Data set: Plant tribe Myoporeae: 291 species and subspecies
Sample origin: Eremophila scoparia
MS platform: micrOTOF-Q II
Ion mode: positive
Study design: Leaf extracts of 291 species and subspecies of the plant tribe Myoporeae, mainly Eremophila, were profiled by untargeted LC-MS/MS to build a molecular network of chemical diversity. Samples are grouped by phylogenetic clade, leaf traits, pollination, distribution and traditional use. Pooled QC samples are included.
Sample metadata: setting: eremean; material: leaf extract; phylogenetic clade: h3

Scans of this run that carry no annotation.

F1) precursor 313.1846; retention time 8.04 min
strong (>30%): 119.0851 125.0959 131.0837 133.1018 135.1136 147.1172 161.0943 173.1301 175.1504 177.1266 189.1677 199.1481 217.1595 235.1674
medium (5-30%): 93.0699 105.0692 107.0867 117.0703 121.0618 149.0965 159.1173 175.1147

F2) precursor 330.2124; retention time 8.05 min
strong (>30%): 173.1333 175.1488 177.1255 217.1580 235.1704
medium (5-30%): 93.0697 105.0708 107.0831 117.0709 119.0869 125.0933 131.0882 133.0996 147.1174 149.0992 159.1213 161.0959 175.1115 189.1639 199.1439 218.1642 236.1745

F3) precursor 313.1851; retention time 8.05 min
strong (>30%): 93.0701 105.0700 119.0847 131.0843 161.0968 175.1139 175.1472 177.1268 189.1603 217.1600 235.1698
medium (5-30%): 91.0552 107.0850 125.0959 133.0659 133.1039 147.1146 149.0960 157.1010 159.1178 173.1339 199.1499

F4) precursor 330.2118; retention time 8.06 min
strong (>30%): 93.0706 125.0956 161.0952 175.1112 175.1457 189.1620 199.1461 217.1587 235.1689
medium (5-30%): 105.0698 117.0707 119.0865 131.0853 133.1009 135.1136 149.0946 149.1341 157.1004 159.1193 173.1332 177.1280 236.1749

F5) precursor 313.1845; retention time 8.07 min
strong (>30%): 93.0702 117.0692 119.0842 125.0953 131.0844 133.1038 161.0953 173.1326 175.1097 175.1492 177.1273 189.1619 217.1577 235.1726
medium (5-30%): 85.0635 105.0687 133.0636 147.1157 157.1031 159.1166 199.1503 236.1768

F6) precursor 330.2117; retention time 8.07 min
strong (>30%): 175.1486 217.1585 235.1699
medium (5-30%): 81.0694 93.0686 117.0701 119.0862 125.0971 131.0868 133.1017 147.1204 149.0937 157.0995 159.1174 161.0959 173.1337 175.1119 176.1486 177.1255 189.1644 199.1482 236.1727

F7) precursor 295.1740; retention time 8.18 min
strong (>30%): 119.0868 133.1002 135.0807 161.0969 177.1272
medium (5-30%): 69.0335 83.0489 93.0702 95.0865 105.0712 107.0855 109.0648 121.0647 121.0999 123.0792 147.0785 157.1003 159.1159 162.0995 175.1124 175.1477 217.1555

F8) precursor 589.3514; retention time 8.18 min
strong (>30%): 217.1590 277.1811 295.1900
medium (5-30%): 119.0846 133.0999 135.0801 161.0965 177.1288 218.1623 235.1703 278.1854 296.1928
weak (<5%): 95.0858 107.0866 121.0634 147.0799 175.1210 178.1295 199.1459 236.1790

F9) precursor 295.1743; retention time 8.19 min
strong (>30%): 119.0860 133.1007 135.0802 161.0960 177.1274
medium (5-30%): 69.0333 83.0497 93.0698 95.0855 105.0701 107.0857 109.0653 121.0647 136.0827 147.0810 147.1127 157.1024 159.1154 162.0988 175.1118 175.1463 217.1579

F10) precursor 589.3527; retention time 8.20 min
strong (>30%): 217.1591 277.1805 295.1903
medium (5-30%): 133.1020 135.0807 161.0956 177.1264 218.1624 235.1691 278.1816 296.1938
weak (<5%): 95.0859 119.0859 136.0850 178.1300 189.1635

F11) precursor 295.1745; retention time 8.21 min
strong (>30%): 119.0853 133.1013 135.0805 161.0963 177.1278
medium (5-30%): 81.0695 83.0489 93.0697 95.0854 105.0704 107.0856 109.0644 121.0647 121.0998 136.0848 147.0817 157.1019 159.1175 162.0982 175.1122 175.1476 217.1595

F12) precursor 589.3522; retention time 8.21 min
strong (>30%): 217.1586 277.1808 295.1900
medium (5-30%): 133.1013 135.0805 161.0959 177.1281 218.1624 235.1695 278.1831 296.1954
weak (<5%): 107.0858 119.0869 136.0860 162.0997 199.1494 236.1749

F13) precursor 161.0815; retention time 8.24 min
strong (>30%): 105.0704 121.0652 131.0480 145.0654 146.0716
medium (5-30%): 77.0380 89.0375 91.0540 93.0669 103.0528 106.0732 107.0507 115.0551 116.0623 117.0686 118.0739 119.0893 128.0626 129.0696 132.0563 133.0998 147.0751

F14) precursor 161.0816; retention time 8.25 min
strong (>30%): 91.0545 105.0695 121.0662 128.0609 131.0486 133.0994 145.0636 146.0724
medium (5-30%): 77.0375 79.0542 93.0704 102.0492 103.0530 106.0834 115.0545 117.0688 129.0744 130.0956 132.0553 143.0878 144.0930 147.0750

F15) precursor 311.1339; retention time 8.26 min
strong (>30%): 69.0330 93.0706 121.1018 149.0972 175.1504
medium (5-30%): 79.0554 81.0327 85.0289 91.0564 94.0731 95.0862 97.0320 99.0418 105.0659 111.0435 119.0864 131.0872 133.1005 147.1160 150.0981 167.1099 219.1414

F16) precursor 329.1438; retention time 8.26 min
strong (>30%): 121.1007 149.0959
medium (5-30%): 69.0336 79.0543 81.0337 81.0697 85.0268 93.0334 93.0703 97.0300 109.0295 111.0438 127.0401 150.1015 167.1045 233.1517
weak (<5%): 65.0364 125.0610 139.1122 233.1926 237.0741 293.1351

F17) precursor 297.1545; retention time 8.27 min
strong (>30%): 119.0855 133.1013 135.0814 161.0959 175.1483 177.1290
medium (5-30%): 69.0698 81.0704 83.0492 91.0549 93.0704 95.0865 105.0701 107.0863 120.0915 121.0639 136.0835 147.1131 159.1177 162.1008 175.1148 217.1585

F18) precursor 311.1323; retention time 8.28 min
strong (>30%): 93.0702 121.1010 149.0958 175.1480
medium (5-30%): 69.0323 79.0541 81.0331 85.0288 91.0509 93.0331 105.0707 111.0432 119.0848 127.0384 131.0855 133.1012 147.1152 157.1002 159.1181 167.1054 173.1341 217.1607

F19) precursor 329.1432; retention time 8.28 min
strong (>30%): 149.0964
medium (5-30%): 69.0321 79.0539 81.0341 81.0706 85.0272 91.0546 93.0325 93.0698 97.0287 107.0472 111.0435 121.1007 127.0364 150.1023 167.1056 233.1517 293.1428
weak (<5%): 77.0389 95.0807 109.0290 122.1040

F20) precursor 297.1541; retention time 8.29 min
strong (>30%): 119.0858 133.1001 135.0805 161.0964 175.1479 177.1275
medium (5-30%): 81.0698 83.0493 91.0534 93.0702 95.0850 105.0710 107.0857 109.1008 121.0645 121.1003 136.0846 147.0815 147.1158 162.1003 173.1334 217.1591

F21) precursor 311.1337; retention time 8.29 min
strong (>30%): 79.0530 93.0701 121.1013 149.0963 173.1297 175.1475 217.1581
medium (5-30%): 69.0337 93.0364 105.0699 107.0498 109.0285 117.0711 119.0861 127.0390 131.0860 147.1147 150.0996 157.1015 161.0973 167.1054 199.1486

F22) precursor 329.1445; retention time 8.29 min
strong (>30%): 121.1009 149.0967
medium (5-30%): 69.0335 79.0545 81.0337 81.0695 85.0293 93.0340 93.0693 97.0279 99.0458 109.0268 111.0429 131.0829 150.0989 167.1053 293.1338
weak (<5%): 67.0549 122.1047 125.0624 127.0413 139.1116

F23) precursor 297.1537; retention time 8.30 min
strong (>30%): 119.0863 133.0998 135.0810 161.0956 175.1479
medium (5-30%): 81.0698 91.0548 93.0700 95.0856 105.0723 107.0856 121.0651 121.0990 131.0842 147.1184 161.1296 162.0994 173.1330 176.1548 177.1248 178.1296 217.1564

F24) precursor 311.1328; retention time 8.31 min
strong (>30%): 93.0707 121.1007 131.0854 149.0967 161.0968 173.1329 175.1467 199.1465 217.1568
medium (5-30%): 79.0534 91.0538 105.0689 117.0696 119.0852 143.0843 145.0999 147.1183 150.0993 157.1015 159.1174 167.1078 175.1127

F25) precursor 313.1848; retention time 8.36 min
strong (>30%): 131.0854 133.1008 161.0954 173.1322 175.1146 175.1472 199.1489 217.1580
medium (5-30%): 91.0540 93.0704 105.0708 117.0717 119.0866 121.1002 143.0846 147.1166 149.0966 157.1017 159.1176 174.1383 189.1610 218.1617

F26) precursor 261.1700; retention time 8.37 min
strong (>30%): 105.0697 109.1013 117.0706 131.0854 145.1010 159.1157 201.1642
medium (5-30%): 67.0550 69.0708 79.0551 81.0702 91.0535 93.0706 95.0850 106.0722 107.0884 110.1060 119.0860 133.1021 146.1047 173.1334 202.1722

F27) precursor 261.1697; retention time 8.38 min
strong (>30%): 105.0706 109.1014 117.0710 131.0856 145.1021 159.1172 201.1618
medium (5-30%): 67.0541 69.0708 81.0695 91.0542 93.0714 95.0865 106.0729 107.0855 119.0853 121.1014 133.1016 143.0839 146.1054 157.1005 173.1320

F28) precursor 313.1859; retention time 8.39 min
strong (>30%): 93.0701 119.0851 131.0855 133.1013 157.1015 161.0960 173.1333 175.1125 175.1494 199.1468 217.1585
medium (5-30%): 91.0564 95.0843 105.0712 117.0687 143.0874 147.1167 149.0987 159.1176 189.1642 218.1607 235.1696

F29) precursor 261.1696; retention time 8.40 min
strong (>30%): 81.0702 105.0697 109.1014 117.0703 131.0857 145.1011 159.1162 201.1629
medium (5-30%): 67.0547 69.0704 79.0553 91.0539 93.0706 95.0835 107.0854 110.1025 119.0857 121.1002 132.0882 133.1004 146.1062 173.1335

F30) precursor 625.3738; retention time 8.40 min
strong (>30%): 177.0550 217.1594 295.1879
medium (5-30%): 175.1454 178.0590 187.1477 199.1475 218.1688 235.1709 253.1776 277.1828 287.0593 296.1999 313.2021 321.0854 339.1096
weak (<5%): 175.1104 189.1659 200.1459 219.1595 236.1881 278.1912
